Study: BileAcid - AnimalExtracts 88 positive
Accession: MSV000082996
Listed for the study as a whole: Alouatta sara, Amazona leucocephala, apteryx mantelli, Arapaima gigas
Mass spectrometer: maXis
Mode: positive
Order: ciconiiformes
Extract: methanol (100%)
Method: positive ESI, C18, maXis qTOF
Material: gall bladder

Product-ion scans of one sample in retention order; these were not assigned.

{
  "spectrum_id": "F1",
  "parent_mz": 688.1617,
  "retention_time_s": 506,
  "ms2": [[184.0738,999],[418.9962,234],[299.0634,201],[415.0359,189],[167.0561,162],[223.0634,142],[359.0302,97],[489.0522,93],[225.0464,93],[300.0605,81],[185.0731,73],[355.0719,68],[419.9944,67],[239.0914,63],[402.9772,58],[303.0228,52],[345.9782,50],[360.0262,49]]
}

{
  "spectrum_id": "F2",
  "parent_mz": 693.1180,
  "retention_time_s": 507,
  "ms2": [[693.1161,999],[184.0734,725],[185.0768,71],[420.9956,36],[225.0588,30],[300.0628,25],[299.0558,23],[418.9978,22],[223.0659,22],[417.0378,21],[346.9736,21],[211.0964,19],[241.0849,18],[419.9950,17],[359.0232,16],[415.0468,16],[691.4915,16],[345.9748,15]]
}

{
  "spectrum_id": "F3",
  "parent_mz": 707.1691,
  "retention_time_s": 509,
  "ms2": [[707.1696,999],[357.0690,144],[355.0703,109],[356.0714,100],[184.0736,99],[299.0648,91],[223.0642,81],[361.0281,75],[301.0587,62],[359.0289,62],[358.0692,56],[360.0302,55],[300.0652,47],[224.0662,47],[285.0125,46],[225.0468,42],[431.0885,40],[373.0995,34]]
}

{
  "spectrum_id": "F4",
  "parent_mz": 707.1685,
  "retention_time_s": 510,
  "ms2": [[707.1693,999],[357.0680,100],[355.0700,73],[356.0715,66],[299.0628,55],[223.0636,51],[361.0268,48],[301.0609,44],[359.0288,41],[360.0292,36],[300.0627,33],[285.0104,33],[358.0682,32],[431.0872,27],[225.0562,26],[287.0088,26],[224.0643,24],[373.0973,22]]
}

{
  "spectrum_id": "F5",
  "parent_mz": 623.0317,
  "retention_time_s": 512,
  "ms2": [[540.0066,999],[623.0326,920],[477.9902,370],[558.0164,345],[475.9933,218],[393.9711,213],[455.9857,189],[413.9780,131],[415.9720,125],[541.0087,110],[331.9543,89],[351.9592,73],[457.9807,63],[289.9434,52],[269.9368,46],[333.9495,45],[559.0225,43],[373.9651,42]]
}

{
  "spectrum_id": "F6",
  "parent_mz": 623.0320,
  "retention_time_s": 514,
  "ms2": [[540.0059,999],[623.0316,896],[477.9901,370],[558.0162,321],[475.9932,224],[455.9880,217],[393.9700,213],[413.9764,148],[331.9536,131],[415.9721,129],[541.0082,110],[351.9587,78],[289.9436,67],[457.9847,57],[353.9557,49],[291.9380,48],[478.9881,47],[395.9658,45]]
}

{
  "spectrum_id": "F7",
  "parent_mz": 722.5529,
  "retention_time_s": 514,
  "ms2": [[184.0731,999],[722.5497,296],[185.0761,60],[540.4747,56],[283.2766,50],[175.1172,49],[187.1551,49]]
}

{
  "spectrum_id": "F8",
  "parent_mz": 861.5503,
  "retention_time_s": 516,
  "ms2": [[415.1758,999],[527.2977,760],[471.2381,710],[184.0735,374],[859.1851,326],[528.3000,264],[472.2416,236],[675.3528,210],[858.1956,204],[416.1808,175],[264.2704,165],[219.1734,142],[163.1124,131],[563.2234,131],[581.2352,130],[731.4163,100],[619.2820,96],[377.3021,61]]
}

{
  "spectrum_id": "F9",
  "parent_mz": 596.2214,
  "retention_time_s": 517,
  "ms2": [[299.0606,999],[167.0552,276],[300.0636,237],[355.0699,227],[225.0417,191],[223.0642,166],[281.0508,120],[344.9749,118],[359.0285,115],[301.0592,111],[285.0074,111],[415.0358,103],[416.0339,90],[239.0954,59],[360.0347,57],[417.0334,52],[224.0633,49],[356.0713,46]]
}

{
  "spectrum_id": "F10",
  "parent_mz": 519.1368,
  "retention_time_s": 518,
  "ms2": [[299.0625,999],[167.0550,449],[300.0604,367],[344.9752,225],[239.0966,211],[225.0466,135],[345.9781,134],[281.0476,125],[301.0581,125],[283.0338,118],[359.0270,86],[149.0463,81],[282.0511,67],[415.0369,56],[240.0978,45],[169.0527,44],[346.9785,43],[326.9673,42]]
}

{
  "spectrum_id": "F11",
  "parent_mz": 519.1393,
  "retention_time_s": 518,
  "ms2": [[299.0617,999],[167.0555,483],[225.0415,310],[253.0419,205],[344.9772,188],[300.0623,169],[281.0495,162],[239.0967,155],[301.0539,132],[309.1049,126],[345.9774,106],[283.0320,94],[359.0228,92],[326.9692,60],[251.0474,55],[366.1635,54],[168.0559,50],[310.1124,49]]
}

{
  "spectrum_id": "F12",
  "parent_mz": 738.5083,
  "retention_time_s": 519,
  "ms2": [[597.4892,999],[313.2744,871],[598.4916,418],[184.0728,349],[314.2773,240],[599.4998,144],[328.2619,117],[239.2367,97],[131.0843,94],[367.2816,84],[359.2574,79],[133.1001,71],[143.0876,69],[315.2786,67],[175.1436,66],[185.0770,51],[164.9200,49],[282.2796,48]]
}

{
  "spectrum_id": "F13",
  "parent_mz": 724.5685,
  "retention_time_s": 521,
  "ms2": [[724.5681,999],[184.0754,275],[167.0566,46],[185.0735,45],[544.5132,43],[239.0938,42],[540.4796,38],[165.0585,37],[255.2169,37],[247.1354,34]]
}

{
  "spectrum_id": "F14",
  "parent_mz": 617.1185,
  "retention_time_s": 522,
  "ms2": [[617.1179,999],[301.0595,130],[299.0628,96],[357.0681,70],[225.0507,69],[300.0599,60],[223.0648,52],[226.0491,38],[356.0706,36],[227.0407,33],[358.0686,30],[355.0736,26],[302.0635,24],[224.0650,23],[283.0491,19],[540.0023,18],[558.0191,15],[477.9903,15]]
}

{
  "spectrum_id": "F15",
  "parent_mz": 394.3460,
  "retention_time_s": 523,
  "ms2": [[394.3480,999],[184.0732,160],[134.0977,128],[236.2386,41],[323.2567,34],[135.1063,27],[237.2498,24],[153.1253,23],[210.1389,21]]
}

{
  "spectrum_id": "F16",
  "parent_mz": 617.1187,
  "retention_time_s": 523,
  "ms2": [[617.1157,999],[300.0615,152],[540.0068,120],[225.0459,95],[299.0588,93],[224.0642,87],[301.0584,82],[223.0647,75],[226.0441,72],[302.0604,62],[558.0099,57],[455.9855,50],[227.0421,49],[477.9819,47],[355.0687,46],[356.0681,44],[393.9680,43],[359.0704,38]]
}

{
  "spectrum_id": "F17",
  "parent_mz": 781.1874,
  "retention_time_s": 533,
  "ms2": [[781.1869,999],[355.0698,142],[356.0705,128],[357.0685,122],[299.0625,98],[359.0283,63],[300.0630,62],[361.0275,60],[223.0631,60],[301.0600,55],[360.0290,53],[285.0097,49],[358.0681,40],[371.1005,40],[373.0971,39],[225.0450,38],[372.1020,35],[431.0876,34]]
}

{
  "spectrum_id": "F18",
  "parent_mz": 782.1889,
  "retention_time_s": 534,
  "ms2": [[782.1877,999],[184.0735,260],[357.0678,190],[355.0704,156],[361.0263,129],[356.0712,125],[299.0624,125],[301.0601,117],[300.0638,102],[358.0698,96],[223.0638,89],[225.0470,82],[359.0302,81],[360.0298,66],[285.0137,52],[362.0270,51],[167.0556,46],[287.0094,46]]
}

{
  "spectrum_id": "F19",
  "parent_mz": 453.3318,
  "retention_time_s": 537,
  "ms2": [[187.0361,999],[188.0390,184],[453.3322,164],[451.3744,63],[97.1041,60],[310.3076,55],[151.1499,51],[350.3828,50]]
}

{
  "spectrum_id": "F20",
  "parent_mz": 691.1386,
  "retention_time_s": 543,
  "ms2": [[691.1373,999],[223.0631,80],[357.0680,78],[299.0624,77],[301.0615,64],[300.0638,51],[355.0693,50],[356.0699,48],[225.0570,47],[224.0641,41],[285.0089,24],[358.0679,21],[431.0856,21],[226.0467,19],[287.0082,18],[361.0264,18],[359.0288,18],[227.0386,18]]
}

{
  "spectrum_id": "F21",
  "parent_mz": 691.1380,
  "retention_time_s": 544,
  "ms2": [[691.1374,999],[223.0637,99],[299.0614,99],[357.0679,88],[301.0593,76],[355.0697,69],[300.0617,62],[356.0697,53],[225.0464,52],[224.0641,39],[358.0684,28],[227.0393,28],[361.0249,25],[226.0453,24],[431.0873,21],[359.0307,20],[285.0088,18],[302.0592,17]]
}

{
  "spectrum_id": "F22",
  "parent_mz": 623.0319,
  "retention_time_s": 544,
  "ms2": [[623.0318,999],[540.0063,955],[477.9891,356],[558.0156,327],[475.9936,192],[393.9702,183],[455.9865,170],[413.9777,111],[415.9721,106],[541.0085,99],[331.9540,91],[351.9592,70],[289.9443,60],[457.9810,56],[353.9564,38]]
}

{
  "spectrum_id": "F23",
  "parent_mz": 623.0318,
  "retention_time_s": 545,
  "ms2": [[540.0060,999],[623.0321,951],[477.9887,344],[558.0171,318],[475.9924,218],[393.9702,206],[455.9870,172],[413.9771,147],[415.9728,116],[541.0088,108],[331.9521,97],[351.9605,76],[457.9846,72],[289.9431,56],[395.9659,43],[478.9863,42],[353.9570,40],[291.9374,39]]
}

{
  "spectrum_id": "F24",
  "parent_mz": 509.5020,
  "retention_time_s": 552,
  "ms2": [[282.2802,999],[254.2481,928],[255.2512,190],[283.2811,170],[299.3076,169],[253.2678,126],[271.2727,104],[226.2208,97],[281.2970,82],[256.2656,82],[310.3074,72],[272.2778,53],[284.2827,36],[328.3385,33],[300.3052,32],[311.3054,29],[175.1097,29],[243.2447,27]]
}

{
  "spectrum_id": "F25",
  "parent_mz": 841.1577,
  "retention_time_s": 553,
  "ms2": [[841.1506,999],[167.0554,134],[299.0585,96],[239.0960,62],[357.0661,57],[491.0536,54],[184.0723,53],[476.0040,52],[356.0709,52],[418.9897,51],[355.0654,51],[420.9894,49],[300.0614,46],[417.0349,39],[169.0542,37],[564.0724,36],[285.0065,35],[421.9890,35]]
}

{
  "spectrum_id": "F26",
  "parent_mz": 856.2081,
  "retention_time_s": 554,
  "ms2": [[856.2073,999],[357.0681,199],[355.0705,180],[356.0716,141],[299.0626,90],[361.0266,79],[358.0689,76],[301.0598,76],[373.0982,73],[359.0288,67],[300.0629,57],[431.0866,56],[371.1009,55],[360.0295,53],[223.0636,50],[372.1035,44],[285.0100,41],[430.0910,33]]
}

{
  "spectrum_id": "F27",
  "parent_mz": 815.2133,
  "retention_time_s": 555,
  "ms2": [[355.0701,999],[299.0620,806],[239.0952,636],[359.0285,344],[167.0557,324],[356.0709,317],[285.0100,305],[225.0430,246],[300.0626,190],[415.0367,181],[357.0682,173],[240.0958,116],[344.9766,115],[281.0516,113],[149.0455,109],[221.0849,106],[418.9954,106],[360.0296,103]]
}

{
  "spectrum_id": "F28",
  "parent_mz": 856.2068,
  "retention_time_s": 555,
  "ms2": [[856.2072,999],[357.0680,251],[355.0698,217],[356.0708,208],[299.0623,138],[359.0279,114],[361.0266,104],[358.0672,93],[223.0633,86],[301.0609,86],[373.0961,85],[300.0630,85],[360.0283,82],[285.0107,73],[431.0853,68],[371.1020,54],[372.1040,50],[362.0265,45]]
}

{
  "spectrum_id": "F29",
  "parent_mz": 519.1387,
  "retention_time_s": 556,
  "ms2": [[299.0619,999],[167.0555,532],[300.0620,252],[344.9775,208],[281.0502,143],[301.0583,143],[225.0438,119],[283.0325,108],[359.0277,106],[239.0951,99],[149.0453,95],[345.9769,52],[223.0614,52],[168.0566,47],[226.0425,47],[326.9636,45],[346.9742,44],[169.0531,29]]
}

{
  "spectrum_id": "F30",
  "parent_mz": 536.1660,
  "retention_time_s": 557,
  "ms2": [[264.2687,999],[299.0616,959],[167.0556,446],[282.2794,378],[300.0624,216],[265.2717,161],[239.0946,155],[344.9768,142],[301.0584,138],[415.0375,135],[281.0495,131],[252.2702,110],[345.9764,102],[225.0446,89],[149.0442,88],[299.3032,79],[359.0305,74],[223.0621,70]]
}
